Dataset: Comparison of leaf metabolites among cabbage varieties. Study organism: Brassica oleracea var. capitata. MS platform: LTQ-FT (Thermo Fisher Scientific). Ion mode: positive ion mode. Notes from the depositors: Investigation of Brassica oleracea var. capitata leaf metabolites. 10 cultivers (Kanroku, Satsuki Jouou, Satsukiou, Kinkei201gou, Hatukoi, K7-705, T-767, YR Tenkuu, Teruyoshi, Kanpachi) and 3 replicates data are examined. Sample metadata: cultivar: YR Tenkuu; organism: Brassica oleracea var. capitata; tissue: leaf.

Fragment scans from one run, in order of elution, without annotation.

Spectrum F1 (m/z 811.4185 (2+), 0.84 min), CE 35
          m/z интенсивность
===========================
      666.220            16
      679.761            16
      680.362            35
      681.017            10
      722.690            13
      736.703           100
      737.474            28
      788.447            27
     1164.595            13
     1165.630            18

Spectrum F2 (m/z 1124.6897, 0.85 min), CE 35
          m/z интенсивность
===========================
      994.613             6
      995.709             7
     1037.679             3
     1038.698             5
     1065.630            94
     1066.635           100
     1095.672             4
     1096.730             3
     1105.671            22
     1106.658            26

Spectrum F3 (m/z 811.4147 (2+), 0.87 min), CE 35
          m/z интенсивность
===========================
      665.823             7
      666.560             8
      680.108            47
      722.669            12
      736.633           100
      737.479            13
      788.132            19
      793.634             7
     1164.536            16
     1165.603            11

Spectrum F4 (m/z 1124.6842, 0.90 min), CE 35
          m/z интенсивность
===========================
      994.572             7
      995.595             6
     1037.628             3
     1038.662             3
     1065.652           100
     1066.636            81
     1095.684             4
     1105.691            23
     1106.683            22

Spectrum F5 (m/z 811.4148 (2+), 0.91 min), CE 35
          m/z интенсивность
===========================
      666.114            11
      680.102            48
      681.009             9
      722.619            12
      736.643           100
      737.513            17
      788.151            16
      793.299             7
     1164.525            14
     1165.529             9

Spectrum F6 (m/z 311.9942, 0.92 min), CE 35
          m/z интенсивность
===========================
      177.030             5
      203.985            20
      206.050             9
      210.120             6
      211.104             8
      246.096            61
      247.029            10
      248.034            36
      269.942            58
      284.005           100

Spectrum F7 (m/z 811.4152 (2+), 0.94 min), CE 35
          m/z интенсивность
===========================
      666.146            14
      680.165            49
      680.989            14
      723.098            10
      736.650           100
      737.572            21
      788.214            16
      793.945             7
     1164.554            15
     1165.592            14

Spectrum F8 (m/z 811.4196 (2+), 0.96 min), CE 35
          m/z интенсивность
===========================
      666.530            16
      680.114            84
      681.025            13
      722.625            21
      736.375            94
      737.064           100
      788.135            26
      793.622            13
     1164.543            26
     1165.589            16

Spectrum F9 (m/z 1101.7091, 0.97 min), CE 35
          m/z интенсивность
===========================
      339.189             7
      485.240            19
      486.267             8
      504.236             4
      607.301             9
      647.204            24
      665.330           100
      891.457             6
     1043.433            24
     1083.597            25

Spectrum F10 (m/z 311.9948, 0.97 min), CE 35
          m/z интенсивность
===========================
      177.051             6
      204.031            22
      206.041            10
      210.075             7
      246.043            68
      247.060            12
      248.081            27
      270.029            68
      283.290             9
      284.132           100

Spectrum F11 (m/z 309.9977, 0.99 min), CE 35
          m/z интенсивность
===========================
      177.090             5
      202.063            12
      204.069            18
      209.121             7
      244.046            28
      245.075             8
      246.062            60
      247.160             8
      267.888            55
      281.984           100

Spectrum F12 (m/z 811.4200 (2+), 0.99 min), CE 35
          m/z интенсивность
===========================
      666.112            11
      679.815            24
      680.543            31
      722.709            12
      736.607           100
      737.434            10
      788.135            20
      793.622             8
     1164.537            15
     1165.643            12

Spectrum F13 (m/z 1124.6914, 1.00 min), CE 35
          m/z интенсивность
===========================
      994.630             6
      995.629             6
     1037.698             3
     1038.681             3
     1065.665            87
     1066.679           100
     1095.640             4
     1105.664            20
     1106.630            25

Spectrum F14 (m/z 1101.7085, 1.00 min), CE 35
          m/z интенсивность
===========================
      485.277            18
      486.230             6
      607.330            10
      647.352            27
      665.276           100
      891.505             8
      892.341             4
      970.492             5
     1043.328            18
     1083.572            28

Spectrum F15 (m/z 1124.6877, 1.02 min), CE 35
          m/z интенсивность
===========================
      994.521             7
      995.562             8
     1038.679             4
     1065.640            87
     1066.608           100
     1095.626             4
     1096.630             5
     1105.707            21
     1106.662            24

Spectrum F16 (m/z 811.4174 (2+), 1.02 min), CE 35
          m/z интенсивность
===========================
      666.097            12
      680.130            50
      722.631            12
      736.588           100
      737.432            20
      787.808             8
      788.580            13
     1164.538            16
     1165.562            10
     1221.616             7

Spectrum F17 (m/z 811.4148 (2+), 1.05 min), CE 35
          m/z интенсивность
===========================
      666.180            11
      680.147            48
      680.995            13
      723.087             9
      736.698           100
      737.534            17
      788.577            14
      793.219             8
     1164.526            12
     1165.538            11

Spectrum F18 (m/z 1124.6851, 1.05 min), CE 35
          m/z интенсивность
===========================
      994.541             8
      995.582             6
     1037.630             4
     1038.717             4
     1065.640           100
     1066.640            86
     1095.627             3
     1096.626             3
     1105.692            23
     1106.655            23

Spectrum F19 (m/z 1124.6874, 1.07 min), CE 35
          m/z интенсивность
===========================
      994.651             6
      995.730             6
     1038.578             4
     1065.668            73
     1066.654           100
     1095.630             3
     1105.789            19
     1106.706            24

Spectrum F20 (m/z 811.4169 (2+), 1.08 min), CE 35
          m/z интенсивность
===========================
      666.215            10
      680.177            44
      681.007            10
      722.784            11
      736.374            28
      737.050           100
      788.501            23
      793.713            10
     1164.613            11
     1165.537            16

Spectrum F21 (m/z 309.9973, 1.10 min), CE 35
          m/z интенсивность
===========================
      177.084             4
      202.075            11
      204.067            20
      209.124             7
      244.152            27
      245.268             7
      246.105            53
      247.147             8
      268.049            49
      281.970           100

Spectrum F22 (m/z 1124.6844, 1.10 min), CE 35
          m/z интенсивность
===========================
      994.531             5
      995.618             6
     1038.686             4
     1065.670            52
     1066.625           100
     1096.660             4
     1105.690            13
     1106.678            26

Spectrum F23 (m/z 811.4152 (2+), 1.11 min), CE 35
          m/z интенсивность
===========================
      666.176             8
      680.187            54
      680.996            12
      722.927            18
      736.331            28
      737.047           100
      788.424            16
      793.606            11
     1164.488            11
     1165.589            18

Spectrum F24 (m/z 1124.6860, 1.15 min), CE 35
          m/z интенсивность
===========================
      994.577             6
      995.663             8
     1037.662             4
     1038.631             4
     1065.682           100
     1066.647            96
     1095.782             3
     1096.773             3
     1105.712            23
     1106.661            25

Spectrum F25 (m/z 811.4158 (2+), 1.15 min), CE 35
          m/z интенсивность
===========================
      666.564            11
      680.131            45
      680.913            14
      736.675           100
      737.487            18
      788.220            16
      789.023             7
      793.282             8
     1164.570            15
     1165.641            13

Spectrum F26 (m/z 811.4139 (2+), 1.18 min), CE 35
          m/z интенсивность
===========================
      666.157            14
      680.109            51
      680.867             7
      723.081            10
      736.609           100
      737.452            20
      788.129            19
      793.135             8
     1164.567            15
     1165.567            11

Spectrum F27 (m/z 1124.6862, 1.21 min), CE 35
          m/z интенсивность
===========================
      994.560             7
      995.665             7
     1038.753             4
     1065.660            91
     1066.672           100
     1095.634             3
     1096.653             4
     1105.702            22
     1106.650            25

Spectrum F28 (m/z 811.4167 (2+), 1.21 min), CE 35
          m/z интенсивность
===========================
      666.123            21
      680.085            79
      680.988            13
      722.473            13
      736.414           100
      737.020            91
      788.118            29
     1065.558            12
     1164.507            24
     1165.579            17

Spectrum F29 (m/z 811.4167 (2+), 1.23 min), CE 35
          m/z интенсивность
===========================
      666.185            13
      679.837            23
      680.597            38
      722.664            11
      736.404            48
      737.137           100
      788.282            21
      793.263             7
     1164.556            16
     1165.636            15

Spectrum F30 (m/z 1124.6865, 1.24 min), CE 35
          m/z интенсивность
===========================
      994.531             5
      995.594             7
     1037.654             4
     1038.754             4
     1065.637            71
     1066.596           100
     1096.645             4
     1105.696            15
     1106.680            25

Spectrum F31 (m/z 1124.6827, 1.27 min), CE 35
          m/z интенсивность
===========================
      994.630             7
      995.614             7
     1037.662             3
     1038.676             3
     1065.717            90
     1066.648           100
     1095.620             3
     1096.663             4
     1105.729            23
     1106.696            24

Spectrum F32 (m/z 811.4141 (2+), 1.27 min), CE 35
          m/z интенсивность
===========================
      666.142            12
      680.096            48
      681.035             9
      736.596           100
      737.446            20
      788.145            20
      793.144             7
     1065.588             9
     1164.561            16
     1165.530            10

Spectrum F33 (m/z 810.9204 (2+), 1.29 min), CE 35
          m/z интенсивность
===========================
      666.053            16
      679.772            41
      680.445            41
      722.435            11
      736.319           100
      736.955            73
      788.051            22
     1065.509             9
     1164.527            24
     1165.553            14

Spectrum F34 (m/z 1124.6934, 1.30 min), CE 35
          m/z интенсивность
===========================
      994.586            10
      995.622             7
     1037.675             4
     1038.718             4
     1065.630           100
     1066.610            96
     1096.688             3
     1105.762            26
     1106.682            22

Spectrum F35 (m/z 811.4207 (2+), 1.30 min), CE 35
          m/z интенсивность
===========================
      666.538            12
      680.125            52
      680.962            11
      722.768            19
      736.702           100
      737.473            28
      787.952            12
      788.609            18
     1164.539            15
     1165.542            18

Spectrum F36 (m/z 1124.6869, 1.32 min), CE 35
          m/z интенсивность
===========================
      994.614             5
      995.590             6
     1038.693             3
     1065.689            84
     1066.656           100
     1095.608             3
     1096.703             4
     1105.766            22
     1106.803            24

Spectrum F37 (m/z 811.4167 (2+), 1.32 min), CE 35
          m/z интенсивность
===========================
      665.787             7
      666.584             9
      680.107            47
      680.942             9
      722.676            10
      736.634           100
      737.529            17
      788.157            18
     1164.569            15
     1165.617            12

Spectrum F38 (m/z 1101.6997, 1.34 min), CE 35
          m/z интенсивность
===========================
      485.301            16
      486.307             6
      607.324             7
      647.233            28
      665.223           100
      891.401             8
      892.476             7
      970.553             6
     1043.443            19
     1083.619            25

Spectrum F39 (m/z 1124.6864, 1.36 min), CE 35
          m/z интенсивность
===========================
      994.598             7
      995.671             6
     1037.649             3
     1038.677             4
     1065.651           100
     1066.637            89
     1095.608             4
     1096.667             3
     1105.646            22
     1106.614            23

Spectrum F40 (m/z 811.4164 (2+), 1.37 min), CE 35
          m/z интенсивность
===========================
      666.246            15
      679.852            18
      680.564            44
      722.744            15
      736.748           100
      737.438            31
      788.298            15
      794.049             8
     1164.508            10
     1165.497            15

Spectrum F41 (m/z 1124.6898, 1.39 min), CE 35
          m/z интенсивность
===========================
      994.615             7
      995.744             7
     1038.745             4
     1065.671            87
     1066.645           100
     1096.719             4
     1105.709            20
     1106.633            26

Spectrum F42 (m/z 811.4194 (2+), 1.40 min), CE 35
          m/z интенсивность
===========================
      666.607            11
      680.150            49
      680.965            12
      723.076            11
      736.685           100
      737.481            28
      788.278            22
      788.984             8
     1164.540            13
     1165.613            16

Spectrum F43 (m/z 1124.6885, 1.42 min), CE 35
          m/z интенсивность
===========================
      994.501             4
      995.687             7
     1038.688             4
     1065.654            46
     1066.635           100
     1096.683             4
     1105.653            11
     1106.654            21

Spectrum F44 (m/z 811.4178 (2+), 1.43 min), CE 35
          m/z интенсивность
===========================
      666.201            12
      679.810            17
      680.539            46
      722.794            12
      736.693           100
      737.502            27
      788.252            15
     1065.479             7
     1164.560            13
     1165.582            15

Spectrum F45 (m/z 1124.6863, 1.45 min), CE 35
          m/z интенсивность
===========================
      994.583             7
      995.678             7
     1038.702             4
     1065.630            89
     1066.646           100
     1095.613             4
     1096.782             4
     1105.717            19
     1106.666            26

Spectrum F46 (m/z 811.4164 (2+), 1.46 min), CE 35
          m/z интенсивность
===========================
      666.502            10
      680.193            50
      680.960            12
      723.060            11
      736.652           100
      737.454            22
      788.279            17
      793.908            10
     1164.612            16
     1165.610            14

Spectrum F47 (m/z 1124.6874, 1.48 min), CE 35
          m/z интенсивность
===========================
      994.592             7
      995.659             7
     1037.677             3
     1038.657             3
     1065.683            99
     1066.637           100
     1096.656             4
     1105.655            22
     1106.674            24

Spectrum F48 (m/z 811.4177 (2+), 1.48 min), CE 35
          m/z интенсивность
===========================
      666.122            13
      680.126            52
      680.881             9
      723.062            11
      736.635           100
      737.503            24
      788.160            20
      793.770             9
     1164.579            15
     1165.623            11

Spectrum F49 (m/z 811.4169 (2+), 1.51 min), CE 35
          m/z интенсивность
===========================
      666.054            11
      680.141            44
      680.976            11
      723.125             7
      736.677           100
      737.511            18
      788.042            13
      788.819             7
     1164.610            13
     1165.623            10

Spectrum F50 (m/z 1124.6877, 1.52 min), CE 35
          m/z интенсивность
===========================
      994.620             8
      995.623             5
     1037.682             3
     1038.740             3
     1065.707           100
     1066.645            88
     1096.658             3
     1105.703            22
     1106.672            22

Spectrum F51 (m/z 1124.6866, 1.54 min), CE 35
          m/z интенсивность
===========================
      994.548             6
      995.602             6
     1037.585             4
     1038.641             4
     1065.667           100
     1066.637            96
     1095.684             4
     1096.686             3
     1105.709            23
     1106.640            25

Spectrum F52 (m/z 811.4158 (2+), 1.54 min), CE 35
          m/z интенсивность
===========================
      666.149            13
      680.076            48
      680.973             8
      723.082             8
      736.625           100
      737.501            13
      788.166            18
      793.222             8
     1164.555            15
     1165.573            10

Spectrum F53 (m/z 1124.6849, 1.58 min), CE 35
          m/z интенсивность
===========================
      863.539             3
      994.641             8
      995.747             7
     1037.764             4
     1038.765             4
     1065.678            97
     1066.623           100
     1096.749             3
     1105.623            21
     1106.633            26

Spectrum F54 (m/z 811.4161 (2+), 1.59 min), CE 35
          m/z интенсивность
===========================
      666.227            13
      680.227            49
      680.895            15
      722.738            14
      736.704           100
      737.490            36
      788.135            15
      788.877            15
     1164.573            10
     1165.610            19

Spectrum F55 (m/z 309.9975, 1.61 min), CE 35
          m/z интенсивность
===========================
      177.037             6
      201.996             9
      204.028            21
      209.092             7
      244.065            30
      245.216             5
      246.047            56
      247.042            11
      267.933            62
      282.060           100

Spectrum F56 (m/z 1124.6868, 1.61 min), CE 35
          m/z интенсивность
===========================
      863.558             3
      994.580             8
      995.648             6
     1038.758             4
     1065.708           100
     1066.646            89
     1095.601             4
     1105.638            22
     1106.691            23

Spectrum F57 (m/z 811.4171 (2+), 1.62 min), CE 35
          m/z интенсивность
===========================
      666.102            11
      679.890            29
      680.523            30
      722.706            11
      736.642           100
      737.465            24
      788.590            17
      794.169             7
     1164.529            14
     1165.588            14

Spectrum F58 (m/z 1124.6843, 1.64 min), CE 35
          m/z интенсивность
===========================
      994.601             6
      995.638             7
     1038.781             3
     1065.670            82
     1066.666           100
     1095.764             3
     1096.718             3
     1105.679            20
     1106.661            26

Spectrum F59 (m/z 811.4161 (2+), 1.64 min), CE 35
          m/z интенсивность
===========================
      666.174            10
      679.885            21
      680.514            39
      723.039             8
      736.621           100
      737.481            25
      788.100            18
     1164.543            14
     1165.608            13
     1222.589             6

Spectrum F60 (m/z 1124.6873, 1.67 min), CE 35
          m/z интенсивность
===========================
      863.566             3
      994.604             5
      995.591             5
     1037.631             3
     1038.677             4
     1065.676           100
     1066.641            92
     1105.647            24
     1106.663            23
